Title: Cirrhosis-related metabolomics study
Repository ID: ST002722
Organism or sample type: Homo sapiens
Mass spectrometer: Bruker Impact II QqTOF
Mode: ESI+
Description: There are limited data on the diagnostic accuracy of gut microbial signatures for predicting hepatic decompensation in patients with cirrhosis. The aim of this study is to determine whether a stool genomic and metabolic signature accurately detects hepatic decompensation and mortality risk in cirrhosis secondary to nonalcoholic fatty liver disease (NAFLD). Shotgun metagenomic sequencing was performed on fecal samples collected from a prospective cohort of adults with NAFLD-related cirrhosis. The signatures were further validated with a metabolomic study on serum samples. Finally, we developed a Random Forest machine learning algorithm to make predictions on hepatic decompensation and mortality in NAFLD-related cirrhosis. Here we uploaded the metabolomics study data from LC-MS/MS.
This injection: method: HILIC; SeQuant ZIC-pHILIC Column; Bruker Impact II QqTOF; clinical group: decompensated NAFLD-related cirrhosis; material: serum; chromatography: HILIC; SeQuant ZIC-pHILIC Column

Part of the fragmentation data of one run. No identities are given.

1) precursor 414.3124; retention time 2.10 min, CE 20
strong (>30%): 89.0631 103.0789 147.1054 397.2854 414.3117
medium (5-30%): 101.0636 117.0951 133.0907 161.1219 398.2897

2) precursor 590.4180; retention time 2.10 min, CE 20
strong (>30%): 89.0629 103.0787 133.0902 147.1062 588.4218 590.4198
medium (5-30%): 101.0634 101.0993 177.1167 191.1328

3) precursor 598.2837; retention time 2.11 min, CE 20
strong (>30%): 313.1608 598.2853
medium (5-30%): 89.0629 133.0901 147.1059 299.1456 300.1521 314.1635 595.9288 596.4238

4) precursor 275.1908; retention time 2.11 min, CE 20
strong (>30%): 69.0727 83.0885 97.1045 107.0892 125.1001 171.1061 189.1170 257.1794
medium (5-30%): 67.0570 81.0728

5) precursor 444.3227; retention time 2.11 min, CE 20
strong (>30%): 89.0629 103.0789 133.0899 427.2956 444.3238
medium (5-30%): 87.0469 101.0622 147.1056 257.1798 428.2997

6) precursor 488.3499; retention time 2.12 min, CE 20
strong (>30%): 89.0627 103.0789 133.0898 147.1058 229.1480 457.2874 471.3221 488.3503
medium (5-30%): 87.0470 257.1795

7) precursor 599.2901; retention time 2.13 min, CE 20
strong (>30%): 313.1602 597.2780
medium (5-30%): 89.0627 103.0787 133.0900 147.1055 299.1457 300.1508 314.1637 599.2895

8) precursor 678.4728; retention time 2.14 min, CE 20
strong (>30%): 89.0627 103.0786 133.0899 147.1053 663.4595 676.4839 678.4727
medium (5-30%): 177.1176 191.1322 675.9890

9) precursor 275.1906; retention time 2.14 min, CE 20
strong (>30%): 69.0726 83.0884 97.1045 125.1001 171.1061 189.1174 257.1798
medium (5-30%): 107.0889 190.1213 258.1830

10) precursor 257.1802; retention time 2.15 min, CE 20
strong (>30%): 69.0726 83.0891 97.1048 125.1001 171.1065 257.1795
medium (5-30%): 81.0731 95.0893 107.0896 189.1186

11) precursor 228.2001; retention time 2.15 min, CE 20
strong (>30%): 67.0571 81.0727 95.0886 109.1051
medium (5-30%): 69.0727 83.0884 97.1042 151.1508 175.1526 193.1634

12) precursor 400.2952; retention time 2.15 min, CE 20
strong (>30%): 89.0627 103.0785 133.0900 147.1060 383.2701
medium (5-30%): 87.0471 101.0628 161.1210 384.2724 400.2976

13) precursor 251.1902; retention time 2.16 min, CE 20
strong (>30%): 69.0726 87.0467 98.9878 101.0627 117.0948 167.0507
medium (5-30%): 67.0565 95.0891 103.0782 115.0803

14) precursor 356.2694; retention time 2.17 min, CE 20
strong (>30%): 89.0629 103.0788 147.1057 339.2438
medium (5-30%): 101.0630 104.0820 117.0949 161.1213 205.1483 340.2480

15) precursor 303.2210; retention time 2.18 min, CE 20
strong (>30%): 69.0728 113.0637 271.1954 285.2115
medium (5-30%): 121.1055 135.1211 139.1163 153.1327 199.1375 217.1482

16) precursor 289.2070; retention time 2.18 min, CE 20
strong (>30%): 97.1044 125.0999 171.1059 189.1173 257.1800
medium (5-30%): 69.0726 83.0884 107.0891 275.1904
weak (<5%): 93.0730

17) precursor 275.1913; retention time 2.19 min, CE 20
strong (>30%): 69.0725 97.1043 125.0998 171.1063 189.1172 257.1797
medium (5-30%): 83.0885 107.0890 172.1103 258.1825

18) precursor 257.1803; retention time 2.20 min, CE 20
strong (>30%): 69.0726 83.0887 97.1043 125.0997 257.1798
medium (5-30%): 67.0569 81.0726 107.0889 171.1053 189.1173

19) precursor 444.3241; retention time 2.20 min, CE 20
strong (>30%): 89.0627 103.0788 133.0899 147.1060 427.2970 444.3232
medium (5-30%): 87.0474 101.0635 191.1324 428.3024

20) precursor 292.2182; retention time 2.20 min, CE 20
strong (>30%): 69.0727 97.1044 125.1000 171.1059 189.1172 257.1803
medium (5-30%): 83.0883 107.0888 172.1094 258.1838

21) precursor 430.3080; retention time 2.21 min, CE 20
strong (>30%): 89.0627 133.0898 413.2809 430.3082
medium (5-30%): 101.0627 103.0792 147.1058 177.1162 229.1485 414.2853

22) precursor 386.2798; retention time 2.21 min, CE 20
strong (>30%): 89.0628 103.0788 133.0900 369.2540
medium (5-30%): 101.0630 147.1057 177.1181 191.1333 370.2577 386.2814

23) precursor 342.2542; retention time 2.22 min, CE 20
strong (>30%): 89.0632 103.0788 133.0899 147.1059 325.2279
medium (5-30%): 87.0468 101.0636 161.1219 191.1332 326.2326

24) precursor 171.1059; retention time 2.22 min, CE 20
strong (>30%): 69.0729 79.0574 81.0727 83.0884 97.1050

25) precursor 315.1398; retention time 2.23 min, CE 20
strong (>30%): 313.1613 315.1401
medium (5-30%): 69.0721 81.0729 103.0784 215.1234 239.1222 255.1174 269.1335 297.1949

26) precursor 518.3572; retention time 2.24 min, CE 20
strong (>30%): 89.0627 464.2904 465.2939 485.3183
medium (5-30%): 103.0788 133.0900 229.1489 482.3001 500.3116 518.3598

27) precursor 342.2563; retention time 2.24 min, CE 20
strong (>30%): 89.0629 103.0790 133.0899 147.1059 325.2277
medium (5-30%): 87.0473 101.0633 161.1220 191.1326 326.2320

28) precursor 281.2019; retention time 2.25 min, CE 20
strong (>30%): 89.0626 101.0631 113.0634
medium (5-30%): 83.0886 87.0471 95.0882 103.0796 115.0790 133.0904 158.0935

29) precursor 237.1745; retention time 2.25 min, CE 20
strong (>30%): 113.0632
medium (5-30%): 69.0359 89.0625 101.0630 103.0788 114.0667 221.1581

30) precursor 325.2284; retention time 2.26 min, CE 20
strong (>30%): 89.0627 101.0631 103.0782 117.0947 133.0903 309.2329 311.2127
medium (5-30%): 87.0476 147.1055 175.1368

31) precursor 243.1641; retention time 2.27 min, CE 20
strong (>30%): 69.0734 83.0880 95.0887

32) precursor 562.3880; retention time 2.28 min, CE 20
strong (>30%): 89.0628 103.0793 133.0901 147.1060 529.3452 560.4026 562.3878
medium (5-30%): 177.1166 343.2549 545.3624

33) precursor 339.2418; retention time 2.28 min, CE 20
strong (>30%): 89.0628 103.0787 133.0897 147.1057 325.2279
medium (5-30%): 87.0472 101.0632 161.1226 191.1327 205.1490

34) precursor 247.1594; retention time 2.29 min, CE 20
strong (>30%): 83.0887 97.1041 125.0997 171.1059 189.1183 229.1491
medium (5-30%): 69.0723 81.0730 107.0896 143.0735

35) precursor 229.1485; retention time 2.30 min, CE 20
strong (>30%): 67.0570 69.0724 81.0727 83.0888 95.0889 97.1042 109.1047 125.1003 229.1486
medium (5-30%): 175.1534

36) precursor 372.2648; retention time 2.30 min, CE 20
strong (>30%): 89.0626 103.0783 133.0898 355.2384
medium (5-30%): 101.0632 147.1058 177.1165 353.2586 356.2415 372.2634

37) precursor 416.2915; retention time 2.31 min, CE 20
strong (>30%): 89.0628 103.0789 133.0900 399.2649 416.2918
medium (5-30%): 87.0466 147.1054 177.1174 397.2827 400.2692

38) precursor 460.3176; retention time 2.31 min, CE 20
strong (>30%): 89.0627 103.0792 133.0900 257.1801 427.2762 443.2902 460.3173
medium (5-30%): 147.1056 441.3152 458.3401

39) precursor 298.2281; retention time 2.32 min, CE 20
strong (>30%): 89.0630 103.0788 147.1051 281.2009
medium (5-30%): 87.0469 101.0630 117.0954 161.1229 205.1485 282.2047

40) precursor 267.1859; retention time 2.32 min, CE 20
strong (>30%): 89.0627 97.1042 98.1078 101.0631 117.0946 126.1038 172.1087 230.1528
medium (5-30%): 125.0994 190.1194

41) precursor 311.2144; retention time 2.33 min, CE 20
strong (>30%): 89.0629 101.0635 103.0789 117.0939 161.1217 295.2184
medium (5-30%): 133.0882 271.1509

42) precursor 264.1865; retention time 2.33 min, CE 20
strong (>30%): 97.1044 125.1001 171.1061 229.1485
medium (5-30%): 69.0727 83.0887 107.0891 143.0745 189.1174 230.1520

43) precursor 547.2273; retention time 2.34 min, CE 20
strong (>30%): 89.0629 103.0787 133.0900 147.1060 257.1802 513.3502 531.3580 547.2260
medium (5-30%): 514.3539 530.2034

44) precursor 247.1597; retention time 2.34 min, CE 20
strong (>30%): 97.1047 125.1001 171.1065 189.1177 229.1492
medium (5-30%): 69.0727 83.0887 107.0894 125.0638 143.0751

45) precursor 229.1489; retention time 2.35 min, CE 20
strong (>30%): 67.0571 69.0726 81.0730 83.0888 95.0889 97.1044 109.1046 125.1000 229.1478
medium (5-30%): 107.0893

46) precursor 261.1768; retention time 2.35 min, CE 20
strong (>30%): 83.0887 97.1047 125.1002 171.1062 229.1486
medium (5-30%): 69.0727 107.0890 125.0635 143.0751 189.1172

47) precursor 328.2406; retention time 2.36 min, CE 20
strong (>30%): 89.0628 133.0899 311.2119
medium (5-30%): 103.0787 117.0939 147.1057 177.1168 191.1325 253.1695 312.2171

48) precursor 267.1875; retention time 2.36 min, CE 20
strong (>30%): 89.0630 97.1045 98.1082 125.1001 126.1030 230.1535
medium (5-30%): 83.0882 101.0630 117.0952 190.1219

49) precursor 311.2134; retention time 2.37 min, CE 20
strong (>30%): 89.0623 101.0625 103.0792 115.1154 117.0944 133.0908 295.2174
medium (5-30%): 269.1361 271.1484

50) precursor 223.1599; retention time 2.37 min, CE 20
strong (>30%): 73.0673 89.0627 93.0729 101.0637 103.0776

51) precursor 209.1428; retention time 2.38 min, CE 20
strong (>30%): 117.0951

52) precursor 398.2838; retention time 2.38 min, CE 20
strong (>30%): 89.0629 103.0790 147.1064 383.2700
medium (5-30%): 101.0994 103.0421 133.0907 381.2560 384.2756 398.2833

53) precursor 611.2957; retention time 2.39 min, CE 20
strong (>30%): 313.1609 611.2952
medium (5-30%): 89.0629 103.0787 133.0899 147.1051 299.1441 300.1521 311.1406 314.1626

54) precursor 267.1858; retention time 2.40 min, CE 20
strong (>30%): 89.0627 133.0905 172.1100 230.1521
medium (5-30%): 97.1049 101.0631 103.0792 125.0993 126.1032 190.1198

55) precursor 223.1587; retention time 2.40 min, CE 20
strong (>30%): 89.0628 101.0631
medium (5-30%): 91.0578 103.0790

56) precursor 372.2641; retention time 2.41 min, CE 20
strong (>30%): 89.0628 133.0898 355.2388
medium (5-30%): 87.0470 103.0792 147.1062 177.1172 191.1330 356.2422 372.2654

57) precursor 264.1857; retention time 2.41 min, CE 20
strong (>30%): 97.1044 125.1000 171.1060 229.1482
medium (5-30%): 69.0726 83.0886 125.0634 143.0745 189.1168 230.1516

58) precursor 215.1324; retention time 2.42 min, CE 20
strong (>30%): 67.0573 69.0731 95.0889 109.1047 133.1061
medium (5-30%): 91.0579 119.0896 137.0993 151.1166 183.1061

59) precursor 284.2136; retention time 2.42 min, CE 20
strong (>30%): 89.0627 103.0784 133.0899 267.1854
medium (5-30%): 87.0472 101.0631 107.0731 147.1054 191.1326 209.1443

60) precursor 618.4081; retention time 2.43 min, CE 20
strong (>30%): 89.0628 103.0428 103.0789 117.0583 133.0907 147.1060 618.4149
medium (5-30%): 101.0638 177.1152 191.1324

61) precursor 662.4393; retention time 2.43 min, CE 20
strong (>30%): 89.0626 103.0420 103.0790 117.0580 133.0897 147.1061 315.1382 662.4410
medium (5-30%): 101.0629 647.2445

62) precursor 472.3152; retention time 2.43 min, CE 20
strong (>30%): 89.0627 103.0420 103.0784 117.0584 133.0900 455.2935 457.3022 472.3184
medium (5-30%): 87.0469 147.1060

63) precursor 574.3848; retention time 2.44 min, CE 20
strong (>30%): 89.0629 103.0420 103.0789 117.0583 133.0897 574.3894
medium (5-30%): 147.1056 177.1173 191.1332 504.3238

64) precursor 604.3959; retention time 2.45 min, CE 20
strong (>30%): 89.0630 103.0426 117.0588 133.0898 147.1059 604.4000
medium (5-30%): 87.0465 103.0782 177.1174 191.1325

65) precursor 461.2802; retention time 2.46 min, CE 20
strong (>30%): 89.0628 133.0902 257.1797 425.2601 427.2755 443.2742
medium (5-30%): 123.0835 169.0900 171.1056 255.1641

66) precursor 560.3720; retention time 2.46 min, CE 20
strong (>30%): 89.0627 103.0422 117.0583 133.0899 560.3732
medium (5-30%): 87.0475 103.0790 147.1055 429.3189 543.3475

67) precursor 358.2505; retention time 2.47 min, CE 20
strong (>30%): 89.0630 133.0903 341.2235
medium (5-30%): 87.0471 103.0790 147.1061 177.1168 339.2440 342.2284 358.2535

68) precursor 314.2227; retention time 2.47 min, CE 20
strong (>30%): 89.0627 133.0899 269.1330 297.1956
medium (5-30%): 103.0796 147.1060 177.1179 215.1219 255.1185 270.1376

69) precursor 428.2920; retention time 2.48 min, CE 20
strong (>30%): 89.0631 103.0422 103.0785 117.0581 133.0898 411.2647 413.2806
medium (5-30%): 87.0470 147.1060 428.2935

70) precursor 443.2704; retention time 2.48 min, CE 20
strong (>30%): 89.0628 103.0426 103.0781 117.0586 133.0898 257.1805 424.1593 427.2982
medium (5-30%): 425.1442 429.2780

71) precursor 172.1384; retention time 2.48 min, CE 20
strong (>30%): 67.0572 97.1037 109.1054

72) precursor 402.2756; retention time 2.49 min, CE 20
strong (>30%): 89.0632 133.0899 385.2499 402.2774
medium (5-30%): 87.0466 103.0786 177.1161 257.1806 383.2670 384.2435

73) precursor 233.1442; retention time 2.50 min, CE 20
strong (>30%): 101.0631 111.0474 129.0588
medium (5-30%): 69.0727 83.0517 106.0905 133.1046 147.0689 151.1168 215.1330

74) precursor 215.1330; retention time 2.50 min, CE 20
strong (>30%): 67.0569 69.0730 81.0732 83.0883 91.0574 95.0892 101.0633 109.1037 111.0478 133.1041

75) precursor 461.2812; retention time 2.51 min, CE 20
strong (>30%): 89.0632 255.1651 257.1799 425.2600 443.2720
medium (5-30%): 123.0840 133.0896 169.0910 187.1015 427.2770

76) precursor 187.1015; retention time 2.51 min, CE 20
strong (>30%): 67.0566 81.0725 95.0889 123.0848

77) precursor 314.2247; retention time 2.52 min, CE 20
strong (>30%): 89.0628 133.0898 269.1347 297.1969
medium (5-30%): 103.0786 147.1065 177.1169 215.1224 255.1183 270.1372

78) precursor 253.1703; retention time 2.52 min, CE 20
strong (>30%): 69.0734 89.0624 101.0630 102.0660 112.0510 129.0580 130.0619 216.1353

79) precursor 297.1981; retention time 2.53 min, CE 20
strong (>30%): 89.0625 103.0788 147.1054
medium (5-30%): 281.1984

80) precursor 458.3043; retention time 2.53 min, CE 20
strong (>30%): 89.0627 103.0424 117.0583 123.0838 255.1646 257.1797 425.2614 441.2769 443.2720 458.3025

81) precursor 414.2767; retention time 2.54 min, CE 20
strong (>30%): 89.0630 103.0426 103.0785 117.0583 133.0903 397.2494 399.2655
medium (5-30%): 147.1052 161.0855 414.2755

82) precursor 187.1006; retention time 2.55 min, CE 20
strong (>30%): 81.0725 95.0896 123.0847
medium (5-30%): 67.0567 79.0577 105.0732 109.1049 141.0958 151.0799

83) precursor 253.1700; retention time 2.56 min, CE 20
strong (>30%): 89.0628 101.0629 102.0668 129.0590 130.0615 216.1351
medium (5-30%): 69.0726 111.0476 112.0518 133.0897

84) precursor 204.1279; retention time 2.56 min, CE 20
strong (>30%): 95.0887 123.0840
medium (5-30%): 79.0574 81.0728 105.0734 124.0874 141.0953 151.0796 169.0905 187.1017

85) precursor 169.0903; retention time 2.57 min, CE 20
strong (>30%): 67.0567 79.0565 81.0728 95.0887 123.0844
medium (5-30%): 109.1041

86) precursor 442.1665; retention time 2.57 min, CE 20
strong (>30%): 89.0629 103.0424 117.0585 424.1585 425.1425 427.2618 442.1670
medium (5-30%): 103.0787 133.0906 406.1466

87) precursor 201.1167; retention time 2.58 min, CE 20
strong (>30%): 81.0731 95.0889 123.0844
medium (5-30%): 67.0566 79.0573 105.0735 141.0949 151.0795 169.0910 187.1016

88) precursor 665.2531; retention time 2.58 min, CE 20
strong (>30%): 89.0627 103.0785 133.0897 147.1055 315.1393 443.1499 461.1633 529.2136 647.2421 665.2515

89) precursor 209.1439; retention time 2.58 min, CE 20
strong (>30%): 70.0683 89.0627 133.0900

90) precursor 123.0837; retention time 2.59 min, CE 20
strong (>30%): 67.0567 79.0579 123.0842

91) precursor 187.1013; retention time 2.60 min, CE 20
strong (>30%): 81.0728 95.0888 123.0842
medium (5-30%): 79.0571 105.0731 124.0871 141.0957 151.0797

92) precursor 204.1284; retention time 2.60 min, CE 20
strong (>30%): 81.0726 95.0887 123.0842
medium (5-30%): 79.0572 105.0737 124.0882 141.0955 151.0799 169.0910 187.1013

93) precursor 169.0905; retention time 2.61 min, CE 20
strong (>30%): 67.0574 79.0567 81.0729 95.0887 105.0738 123.0853

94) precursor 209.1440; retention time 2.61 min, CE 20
strong (>30%): 89.0628
medium (5-30%): 133.0900

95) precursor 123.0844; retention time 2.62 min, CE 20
strong (>30%): 67.0573 79.0570 95.0890

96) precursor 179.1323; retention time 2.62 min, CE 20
strong (>30%): 177.0956

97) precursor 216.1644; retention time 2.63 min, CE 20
strong (>30%): 69.0723 72.0470 95.0887 109.1041 119.0893 137.1001 198.1545 201.1174
medium (5-30%): 81.0724 170.1585

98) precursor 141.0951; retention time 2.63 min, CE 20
strong (>30%): 67.0572 79.0566 81.0730 95.0889

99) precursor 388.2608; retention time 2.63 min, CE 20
strong (>30%): 89.0627 133.0901 371.2354
medium (5-30%): 103.0430 177.1164 372.2363 388.2633

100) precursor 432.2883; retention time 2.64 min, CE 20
strong (>30%): 89.0629 133.0902 229.1488 257.1799 397.2302 415.2621 432.2862
medium (5-30%): 119.0888 177.1172 413.2472

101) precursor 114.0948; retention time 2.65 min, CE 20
strong (>30%): 70.0677 114.0952

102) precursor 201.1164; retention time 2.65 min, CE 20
strong (>30%): 81.0727 95.0887 123.0842
medium (5-30%): 69.0727 79.0570 105.0732 141.0950 151.0797 169.0892 187.1014

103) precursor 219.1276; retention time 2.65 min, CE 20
strong (>30%): 69.0731 87.0477 91.0573 95.0883 109.1037 115.0422 119.0889 137.0999 183.1068 201.1185

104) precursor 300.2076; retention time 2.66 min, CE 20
strong (>30%): 89.0626 133.0898 283.1804
medium (5-30%): 133.1050 151.1154 177.1176 284.1833
weak (<5%): 197.1207

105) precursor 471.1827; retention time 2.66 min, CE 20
strong (>30%): 325.1243 471.1839
medium (5-30%): 89.0625 103.0422 117.0577 133.0902 299.1439 371.1656 411.1618 429.1727

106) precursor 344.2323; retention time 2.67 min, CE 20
strong (>30%): 89.0628 133.0901 327.2077
medium (5-30%): 87.0475 103.0419 177.1174 325.1937 328.2132 329.1154 344.2346

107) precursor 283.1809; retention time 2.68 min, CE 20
strong (>30%): 89.0628 103.0780 133.0901
medium (5-30%): 267.1835

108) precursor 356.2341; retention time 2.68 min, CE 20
strong (>30%): 89.0627 103.0426 117.0580 133.0901 339.2066
medium (5-30%): 103.0786 147.1060 205.1128 341.2246

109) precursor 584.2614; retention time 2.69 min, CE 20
strong (>30%): 299.1445 584.2696
medium (5-30%): 283.1123 286.1364 300.1477 581.2527 582.2503
weak (<5%): 295.1130

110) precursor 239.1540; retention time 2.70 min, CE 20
strong (>30%): 89.0626
medium (5-30%): 72.0840 87.0473 95.0885 103.0777 116.0463 202.1213 224.1679

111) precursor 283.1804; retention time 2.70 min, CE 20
strong (>30%): 89.0631 133.0897
medium (5-30%): 267.1829

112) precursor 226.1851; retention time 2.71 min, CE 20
strong (>30%): 89.0630 133.0896
medium (5-30%): 81.0732 83.0881 93.0726 95.0886 103.0789 109.1050 151.1018 209.1429

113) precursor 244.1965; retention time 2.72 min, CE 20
strong (>30%): 81.0725 83.0884 107.0884 226.1860
medium (5-30%): 69.0728 95.0884 97.1047 125.0996 208.1736 224.1690

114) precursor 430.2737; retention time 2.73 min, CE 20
strong (>30%): 89.0628 103.0424 117.0581 133.0895 229.1488 397.2310 413.2434 415.2594 428.2875 430.2743

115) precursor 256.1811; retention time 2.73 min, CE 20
strong (>30%): 89.0629 133.0898 239.1538
medium (5-30%): 177.1171
weak (<5%): 87.0472 90.0666 151.1000 195.1264 240.1602

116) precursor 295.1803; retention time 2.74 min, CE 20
strong (>30%): 103.0433 103.0799

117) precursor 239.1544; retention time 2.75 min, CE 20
strong (>30%): 89.0628 133.0902
medium (5-30%): 72.0843 87.0467 90.0672 103.0784 115.0432 191.1213 224.1718 239.1528

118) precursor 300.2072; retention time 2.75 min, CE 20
strong (>30%): 89.0628 133.0900 283.1803
medium (5-30%): 103.0428 177.1169 284.1846
